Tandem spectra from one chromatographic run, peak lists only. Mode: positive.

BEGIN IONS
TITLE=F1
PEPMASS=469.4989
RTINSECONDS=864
155.107 264
201.053 545
239.115 209
240.146 188
282.965 565
299.115 311
300.179 254
303.178 299
312.332 258
329.148 494
331.147 203
341.147 263
351.401 497
355.053 201
369.024 443
388.961 730
410.084 353
436.772 276
441.053 999
449.129 335
450.961 620
452.491 334
END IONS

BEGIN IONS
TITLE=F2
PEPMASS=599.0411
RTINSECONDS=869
189.022 158
274.959 289
313.025 246
315.021 283
359.147 256
370.990 200
373.116 145
458.022 313
471.084 183
476.268 999
481.022 240
498.179 227
515.180 194
516.870 458
517.474 359
518.117 235
523.365 145
580.228 322
581.200 380
582.369 336
596.423 408
597.085 372
END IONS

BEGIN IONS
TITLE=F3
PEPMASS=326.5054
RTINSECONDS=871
184.053 138
186.197 999
186.786 73
187.130 241
219.085 66
308.210 54
END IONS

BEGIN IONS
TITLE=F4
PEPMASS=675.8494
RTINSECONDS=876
284.929 63
389.020 999
390.076 195
402.835 37
418.973 639
420.057 75
437.063 56
444.975 47
541.239 874
542.332 220
543.324 60
563.258 49
592.317 36
594.332 41
607.459 36
645.116 45
645.458 41
655.421 84
657.381 383
658.345 108
659.431 73
671.366 42
END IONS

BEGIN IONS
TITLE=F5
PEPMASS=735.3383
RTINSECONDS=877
385.145 394
386.147 58
501.204 766
502.255 271
503.217 30
517.144 40
518.299 44
519.215 616
519.962 56
520.231 126
521.153 34
533.167 79
534.209 25
635.423 54
652.336 26
653.350 999
654.174 283
654.407 143
655.363 55
675.458 27
729.438 41
731.628 49
END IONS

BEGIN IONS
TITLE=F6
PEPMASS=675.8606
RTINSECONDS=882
187.084 114
311.239 114
349.990 92
388.946 999
390.121 116
409.005 109
418.927 321
419.122 95
437.057 129
531.241 99
541.280 904
555.378 145
560.897 120
590.745 128
591.287 213
613.489 112
619.367 111
646.318 99
655.399 93
657.414 647
658.310 262
673.441 232
END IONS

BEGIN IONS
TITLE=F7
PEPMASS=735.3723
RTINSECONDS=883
385.162 488
441.174 54
496.210 62
500.791 56
501.188 954
502.191 290
503.267 50
515.191 48
517.234 57
519.107 348
519.305 416
520.097 148
521.145 59
533.134 57
547.223 69
652.538 132
652.963 245
653.332 999
654.316 630
655.324 229
717.452 87
733.476 121
END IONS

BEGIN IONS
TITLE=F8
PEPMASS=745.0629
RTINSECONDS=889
607.376 112
608.328 81
609.393 38
663.422 999
664.447 330
665.471 89
675.389 414
676.392 191
END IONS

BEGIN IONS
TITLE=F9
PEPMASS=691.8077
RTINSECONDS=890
504.147 31
515.243 36
517.197 30
571.361 25
633.322 23
671.397 20
685.411 999
686.430 999
687.494 179
688.658 83
END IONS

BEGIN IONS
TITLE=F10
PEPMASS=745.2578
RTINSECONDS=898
551.268 27
607.364 142
608.340 57
663.414 999
664.405 396
665.396 100
666.360 24
675.379 27
END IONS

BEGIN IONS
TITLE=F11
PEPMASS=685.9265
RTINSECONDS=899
347.834 361
392.181 228
400.021 223
420.084 186
428.294 419
455.054 199
509.719 639
559.389 344
597.122 172
597.403 184
615.355 426
615.594 206
626.365 265
639.177 151
641.335 153
664.600 236
665.740 157
679.540 230
680.429 215
681.577 211
682.448 162
683.472 999
END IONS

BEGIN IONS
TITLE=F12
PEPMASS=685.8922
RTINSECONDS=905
196.053 88
288.897 86
342.085 285
375.053 85
419.172 154
447.053 142
473.304 104
492.839 95
515.133 218
597.257 154
600.792 82
604.178 90
615.453 999
616.427 651
617.407 160
642.319 107
664.565 209
666.022 149
680.548 284
682.366 80
683.435 462
683.529 112
END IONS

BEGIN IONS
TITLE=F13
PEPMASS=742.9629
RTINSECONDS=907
551.215 29
607.344 283
608.271 44
662.868 23
663.416 999
664.030 26
664.386 230
END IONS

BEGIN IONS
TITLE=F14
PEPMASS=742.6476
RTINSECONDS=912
315.025 28
551.145 28
552.377 21
607.320 324
608.339 132
663.427 999
664.427 190
END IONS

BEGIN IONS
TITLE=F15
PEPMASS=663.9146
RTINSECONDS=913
315.013 999
316.006 154
495.117 63
496.168 43
551.233 215
552.234 136
577.262 120
578.277 33
607.306 308
608.381 80
END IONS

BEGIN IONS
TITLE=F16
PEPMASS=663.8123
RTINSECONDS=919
314.997 999
316.042 175
380.991 133
405.006 74
495.119 522
496.151 193
507.209 97
521.226 80
551.216 674
552.206 287
577.336 86
579.359 152
581.449 64
581.829 135
582.326 91
607.277 823
607.390 131
608.163 97
608.378 85
615.366 65
647.028 66
661.260 65
END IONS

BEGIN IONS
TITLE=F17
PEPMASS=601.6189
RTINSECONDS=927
236.837 53
244.147 57
265.741 58
296.084 51
315.115 50
348.987 999
350.027 226
375.084 43
450.305 46
459.162 195
471.243 45
497.988 65
516.775 60
517.234 74
518.945 67
530.181 42
531.265 278
532.277 83
543.514 49
557.334 67
570.400 79
599.454 180
END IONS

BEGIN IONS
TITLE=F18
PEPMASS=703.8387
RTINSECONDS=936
284.967 170
388.988 622
389.960 147
390.907 86
393.132 312
394.127 123
419.009 573
419.969 90
533.254 66
569.304 999
570.267 272
571.345 57
619.339 101
619.530 62
673.411 72
685.409 647
686.426 82
696.834 70
699.215 103
700.553 47
701.379 99
701.577 47
END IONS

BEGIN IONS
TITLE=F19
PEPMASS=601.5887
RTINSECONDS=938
263.053 177
283.210 247
287.116 159
349.009 999
366.928 187
415.931 176
467.053 186
518.342 196
521.272 166
531.135 533
532.330 392
534.397 252
542.115 215
556.711 164
557.367 266
566.276 265
573.116 166
581.182 204
582.330 344
583.380 260
599.116 181
599.390 260
END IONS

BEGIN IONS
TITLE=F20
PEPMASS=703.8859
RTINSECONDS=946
224.834 362
232.897 467
297.183 409
323.959 563
327.022 445
330.804 579
341.959 417
353.866 375
364.054 354
416.929 422
418.896 687
445.896 375
481.178 360
503.148 547
507.261 659
591.241 407
621.357 744
638.179 792
666.522 395
684.422 999
685.378 400
701.398 985
END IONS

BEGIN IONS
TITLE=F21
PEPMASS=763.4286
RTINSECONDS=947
320.928 203
407.960 304
413.199 271
451.209 330
498.178 209
529.147 395
530.242 535
531.164 761
547.404 546
548.184 759
550.273 261
569.209 217
621.442 983
640.428 301
656.366 295
679.397 324
680.908 209
682.100 555
682.360 999
719.446 214
723.148 394
761.458 314
END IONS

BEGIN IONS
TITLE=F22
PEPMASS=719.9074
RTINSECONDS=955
223.084 597
282.959 601
409.115 338
463.147 328
497.110 593
498.087 583
505.089 323
515.334 499
516.290 710
551.053 314
555.335 325
573.490 379
591.397 527
633.272 484
635.374 595
642.303 391
658.460 999
672.397 533
681.313 463
698.365 668
716.147 654
717.640 408
END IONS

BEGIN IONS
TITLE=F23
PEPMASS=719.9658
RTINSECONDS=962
218.865 265
343.959 347
349.240 343
352.084 620
441.241 606
485.053 544
495.052 258
503.844 420
538.303 331
553.647 371
578.276 539
612.334 286
619.304 303
636.116 562
637.303 284
649.615 343
651.178 547
672.378 999
674.060 311
683.490 469
699.515 334
717.615 303
END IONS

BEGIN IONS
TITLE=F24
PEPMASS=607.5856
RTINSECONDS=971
199.866 315
226.921 204
282.897 128
390.897 120
404.973 259
433.053 133
442.970 204
448.084 136
467.053 168
479.241 95
485.178 109
494.996 197
507.897 163
523.218 210
531.115 157
546.335 138
551.016 163
551.243 147
552.271 88
559.242 134
603.834 122
605.409 999
END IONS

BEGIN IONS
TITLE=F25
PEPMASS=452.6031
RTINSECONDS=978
170.183 31
184.085 42
239.053 46
240.084 33
310.161 138
311.147 27
312.214 999
313.192 178
314.100 37
314.240 28
370.928 24
405.307 30
406.375 35
435.085 24
END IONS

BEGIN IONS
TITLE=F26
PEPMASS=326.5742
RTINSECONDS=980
184.092 154
185.122 50
186.133 999
187.116 75
194.783 38
308.052 21
END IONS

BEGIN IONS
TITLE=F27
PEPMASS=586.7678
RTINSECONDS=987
474.207 656
475.182 313
530.261 999
531.252 196
END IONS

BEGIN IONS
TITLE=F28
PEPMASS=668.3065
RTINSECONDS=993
509.022 20
583.257 20
584.851 28
586.357 999
587.372 703
588.046 38
588.358 133
589.441 46
599.676 20
648.744 22
END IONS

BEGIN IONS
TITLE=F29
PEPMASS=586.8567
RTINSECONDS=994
311.235 36
334.940 105
370.429 45
371.106 131
415.119 53
429.209 55
443.178 25
449.053 33
473.336 50
474.162 947
475.106 367
475.232 113
499.121 33
503.085 38
503.404 25
512.428 26
530.236 999
531.322 364
541.243 33
554.553 38
568.085 38
568.345 100
END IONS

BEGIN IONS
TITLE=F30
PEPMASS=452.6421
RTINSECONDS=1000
172.047 156
184.086 71
226.991 30
310.171 147
311.258 42
312.286 999
313.235 336
314.147 32
315.990 20
327.168 51
370.698 42
407.120 24
432.022 26
434.274 26
434.986 26
450.053 25
END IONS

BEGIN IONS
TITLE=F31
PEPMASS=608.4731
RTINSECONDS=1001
226.859 999
274.959 410
312.991 702
352.990 354
361.209 598
409.053 473
452.027 579
476.116 440
503.053 473
504.896 330
505.120 425
508.078 528
518.212 307
523.991 619
525.209 534
539.397 742
551.524 576
560.475 827
561.084 316
572.297 620
589.360 412
606.622 845
END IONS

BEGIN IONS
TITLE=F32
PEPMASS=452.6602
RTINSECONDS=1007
152.866 22
163.053 28
172.137 170
173.116 32
218.178 34
226.210 26
238.971 29
283.022 23
310.271 117
312.243 999
313.182 115
314.245 71
325.959 29
407.243 23
430.929 24
435.024 40
END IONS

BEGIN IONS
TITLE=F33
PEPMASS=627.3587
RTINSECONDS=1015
198.888 352
271.181 204
287.022 204
314.957 195
315.966 231
375.032 337
415.023 218
477.164 187
489.085 236
503.260 308
513.075 326
539.366 218
552.178 258
554.209 214
559.319 397
567.300 258
571.494 201
585.398 447
586.304 367
596.490 210
608.398 256
625.277 999
END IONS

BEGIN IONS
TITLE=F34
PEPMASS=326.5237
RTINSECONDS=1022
184.139 244
186.132 999
187.132 219
END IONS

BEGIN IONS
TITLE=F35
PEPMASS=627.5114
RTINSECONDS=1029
198.897 343
334.868 170
355.990 209
374.959 187
462.053 182
477.158 686
478.891 355
480.267 344
516.241 225
539.247 180
542.366 328
543.199 201
545.047 247
545.921 321
566.586 209
567.274 187
568.366 199
580.273 215
585.484 605
586.434 224
597.437 347
625.354 999
END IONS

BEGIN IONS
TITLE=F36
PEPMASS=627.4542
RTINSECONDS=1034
242.935 307
371.084 183
374.984 320
376.003 277
379.116 195
387.156 228
390.928 267
414.835 251
424.991 161
477.095 999
517.426 176
542.769 256
542.990 181
543.524 171
543.889 363
544.876 311
567.045 218
579.586 190
582.242 170
586.355 159
587.353 217
625.263 397
END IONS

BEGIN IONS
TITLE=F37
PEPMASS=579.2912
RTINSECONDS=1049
189.991 481
276.928 210
301.898 988
311.053 394
321.178 245
329.022 999
373.116 281
403.990 665
466.804 229
483.866 290
490.709 299
494.584 231
495.178 604
496.742 335
514.086 784
537.023 376
550.694 742
558.213 498
560.271 360
564.117 318
573.836 740
577.366 261
END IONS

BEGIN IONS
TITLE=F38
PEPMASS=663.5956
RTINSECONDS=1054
256.959 100
471.991 125
479.741 159
495.121 593
496.151 363
544.972 123
551.185 992
552.251 249
580.541 129
588.397 124
601.834 99
607.338 999
608.175 244
608.675 194
617.212 88
622.492 70
634.911 117
641.464 130
644.147 64
645.942 223
647.312 65
659.406 97
END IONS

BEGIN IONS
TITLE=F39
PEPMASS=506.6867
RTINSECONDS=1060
180.864 52
185.826 82
226.941 368
235.772 62
239.209 90
256.178 136
266.167 334
268.151 999
269.158 351
282.959 72
316.989 47
341.835 123
342.042 419
381.836 140
422.912 152
425.670 149
426.042 186
445.148 138
483.416 178
486.272 269
501.100 243
503.116 114
END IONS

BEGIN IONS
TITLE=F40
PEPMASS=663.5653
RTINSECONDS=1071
271.897 87
334.028 174
334.897 84
495.118 181
496.139 370
543.248 113
551.235 999
552.174 441
556.147 171
580.491 126
581.060 168
603.026 139
607.360 560
607.968 181
608.364 742
617.084 265
620.647 158
638.726 238
639.353 89
643.456 182
647.284 227
648.460 160
END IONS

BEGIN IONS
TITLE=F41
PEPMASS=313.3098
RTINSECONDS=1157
101.048 182
102.986 55
109.075 999
125.109 49
137.027 730
138.139 355
145.048 39
257.209 72
END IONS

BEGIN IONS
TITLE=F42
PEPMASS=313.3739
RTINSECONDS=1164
108.960 328
111.052 253
123.073 595
125.115 271
137.084 999
139.053 393
180.928 515
245.178 403
253.106 377
256.932 552
257.219 32
258.036 683
265.116 655
285.260 41
END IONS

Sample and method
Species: Fungi
MS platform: amaZon X
Preparation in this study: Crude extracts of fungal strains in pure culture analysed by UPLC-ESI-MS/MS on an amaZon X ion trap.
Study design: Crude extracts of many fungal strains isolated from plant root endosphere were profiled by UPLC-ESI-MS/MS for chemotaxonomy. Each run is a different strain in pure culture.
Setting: root endosphere isolate
Method: UPLC-ESI-MS/MS, amaZon X
Material: crude extract of pure fungal culture
Dataset: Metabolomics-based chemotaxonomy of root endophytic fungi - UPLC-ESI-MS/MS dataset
